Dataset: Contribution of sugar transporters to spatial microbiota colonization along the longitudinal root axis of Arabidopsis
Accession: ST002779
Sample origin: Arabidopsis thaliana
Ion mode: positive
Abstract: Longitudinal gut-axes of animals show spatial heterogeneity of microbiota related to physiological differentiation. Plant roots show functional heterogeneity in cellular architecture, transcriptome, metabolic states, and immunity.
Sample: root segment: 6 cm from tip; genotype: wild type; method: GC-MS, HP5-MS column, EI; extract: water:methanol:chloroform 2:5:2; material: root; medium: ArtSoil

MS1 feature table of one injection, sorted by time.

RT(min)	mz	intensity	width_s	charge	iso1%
15.51	101.009	5.4e3	2	-	-
15.51	172.097	5.4e3	2	-	-
15.51	154.140	4.7e3	2	-	-
15.51	216.157	4.7e3	2	-	-
15.51	84.087	4.6e3	2	-	-
15.51	68.063	4.4e3	2	-	-
15.51	123.121	4.4e3	2	-	-
15.51	127.097	4.1e3	2	-	-
15.51	126.107	4.0e3	2	-	-
15.51	139.117	4.0e3	2	-	-
15.51	85.101	3.6e3	2	-	-
15.51	140.123	3.2e3	2	-	-
15.51	60.004	3.2e3	2	-	-
15.51	99.030	3.1e3	2	-	-
15.51	209.198	2.9e3	1	-	-
15.51	113.086	2.6e3	2	-	-
15.51	297.238	2.6e3	1	-	-
15.51	167.148	2.6e3	2	-	-
15.51	216.096	2.5e3	3	-	-
15.51	119.134	2.5e3	1	-	-
15.51	71.040	2.4e3	2	-	-
15.51	87.031	2.4e3	1	-	-
15.51	88.037	2.4e3	2	-	-
15.51	70.035	2.4e3	2	-	-
15.51	213.139	1.2e4	2	1	20
15.51	115.024	4.5e3	2	-	-
15.51	149.135	4.1e3	2	1	18
15.51	135.059	3.6e3	2	-	-
15.51	80.054	2.9e3	2	-	-
15.51	103.021	2.8e3	2	-	-
15.51	287.254	2.7e3	2	-	-
15.52	169.074	1.2e4	2	1	17
15.52	204.107	1.1e4	2	-	-
15.52	271.128	8.0e3	2	1	28
15.52	191.098	5.3e3	3	-	-
15.52	205.112	4.1e3	2	-	-
15.52	305.149	3.0e3	2	-	-
15.52	127.033	2.8e3	1	-	-
15.56	127.030	3.1e3	18	-	-
15.57	282.200	3.8e3	2	-	-
15.58	292.145	8.8e3	2	-	-
15.58	305.152	6.6e3	2	1	33
15.58	319.169	5.8e3	2	-	-
15.58	191.098	2.9e3	3	1	23
15.58	333.149	1.1e4	2	1	35
15.58	293.147	3.0e3	2	-	-
15.61	234.043	4.3e3	2	1	25
15.63	146.070	2.8e3	3	-	-
15.64	207.045	2.6e3	4	-	-
15.66	366.133	3.3e3	2	1	30
15.67	143.045	6.8e3	2	-	-
15.67	144.050	5.2e3	2	-	-
15.67	232.091	3.7e3	2	-	-
15.67	89.043	3.5e3	3	-	-
15.67	305.148	3.5e3	3	-	-
15.67	174.080	2.7e3	2	-	-
15.67	116.055	2.7e3	2	-	-
15.74	207.049	2.5e3	2	-	-
15.74	207.044	2.8e3	2	-	-
15.76	354.144	5.2e3	1	1	33
15.76	156.090	5.1e3	2	-	-
15.76	221.077	4.5e3	1	-	-
15.78	438.220	2.5e3	7	-	-
15.80	333.151	1.7e4	2	1	34
15.80	305.155	5.4e3	2	-	-
15.80	292.145	7.2e3	2	1	26
15.80	221.093	2.6e3	5	-	-
15.81	207.053	2.7e3	2	-	-
15.82	136.117	5.1e3	2	-	-
15.82	67.056	3.1e3	7	-	-
15.82	80.049	3.0e3	31	-	-
15.82	122.101	6.0e3	2	-	-
15.82	69.071	4.8e3	4	-	-
15.82	83.086	2.9e3	3	-	-
15.82	81.072	2.5e3	5	-	-
15.82	189.092	1.3e4	3	1	22
15.82	129.043	5.8e3	4	-	-
15.82	359.153	4.9e3	2	1	36
15.83	374.177	4.0e3	2	1	39
15.83	101.052	2.8e3	1	-	-
15.83	173.064	2.6e3	4	-	-
15.83	261.116	2.6e3	2	-	-
15.85	78.028	5.3e3	7	-	-
15.86	100.029	3.2e3	3	-	-
15.86	259.272	3.0e3	2	-	-
15.86	144.055	2.5e3	2	-	-
15.86	63.025	2.5e3	2	-	-
15.87	186.077	1.0e4	2	-	-
15.87	102.049	7.4e3	2	-	-
15.87	171.063	6.1e3	2	-	-
15.87	128.055	4.9e3	2	-	-
15.87	116.053	4.5e3	1	-	-
15.87	188.093	4.1e3	1	-	-
15.87	261.117	3.9e3	1	-	-
15.87	114.040	3.3e3	1	-	-
15.87	172.054	3.1e3	1	-	-
15.87	174.064	2.7e3	2	-	-
15.87	145.054	2.7e3	2	-	-
15.87	241.091	2.6e3	2	-	-
15.87	230.118	2.5e3	3	-	-
